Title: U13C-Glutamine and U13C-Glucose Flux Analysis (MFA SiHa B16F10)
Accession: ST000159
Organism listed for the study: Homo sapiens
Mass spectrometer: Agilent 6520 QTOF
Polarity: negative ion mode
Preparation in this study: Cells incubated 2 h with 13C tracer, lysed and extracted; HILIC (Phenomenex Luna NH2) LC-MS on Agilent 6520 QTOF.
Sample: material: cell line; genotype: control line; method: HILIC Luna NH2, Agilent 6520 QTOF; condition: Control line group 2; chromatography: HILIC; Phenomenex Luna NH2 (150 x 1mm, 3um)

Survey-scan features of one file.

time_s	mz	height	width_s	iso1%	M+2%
954	217.102	1.2e3	6	-	-
955	132.058	2.8e3	16	-	-
955	190.063	2.1e3	18	-	-
955	371.048	1.4e3	15	-	-
956	188.057	3.7e3	17	-	-
956	165.059	2.4e3	11	-	-
957	198.961	2.3e3	10	-	-
957	159.067	1.7e3	15	-	-
957	189.059	1.7e3	9	-	-
957	208.072	1.6e3	83	-	-
958	258.925	2.4e3	9	-	-
958	165.060	1.8e3	14	-	-
958	131.043	1.8e3	11	-	-
959	208.030	2.2e3	16	-	-
959	154.088	1.9e3	14	-	-
959	180.062	1.7e3	15	-	-
959	349.982	1.6e3	14	-	-
959	256.912	1.5e3	55	-	-
959	144.069	1.2e3	14	-	-
960	233.049	2.5e3	12	-	-
960	232.061	1.8e3	27	-	-
961	328.000	1.4e3	17	-	-
961	146.030	1.1e3	23	-	-
962	210.030	3.3e3	19	-	-
962	668.104	2.0e3	21	-	-
962	208.068	1.8e3	12	-	-
962	545.071	1.7e3	19	-	-
962	690.086	1.7e3	22	36	29
962	310.092	1.3e3	15	-	-
962	261.007	1.1e3	12	-	-
963	673.119	1.5e3	19	-	-
963	78.961	1.1e3	21	-	-
964	147.031	2.8e3	24	-	-
964	695.100	1.4e3	21	-	-
964	314.929	1.3e3	9	-	-
966	73.030	2.4e3	16	-	-
966	116.010	1.5e3	20	-	-
966	550.089	1.3e3	23	-	-
967	234.928	1.8e3	16	-	-
967	186.974	1.5e3	33	-	-
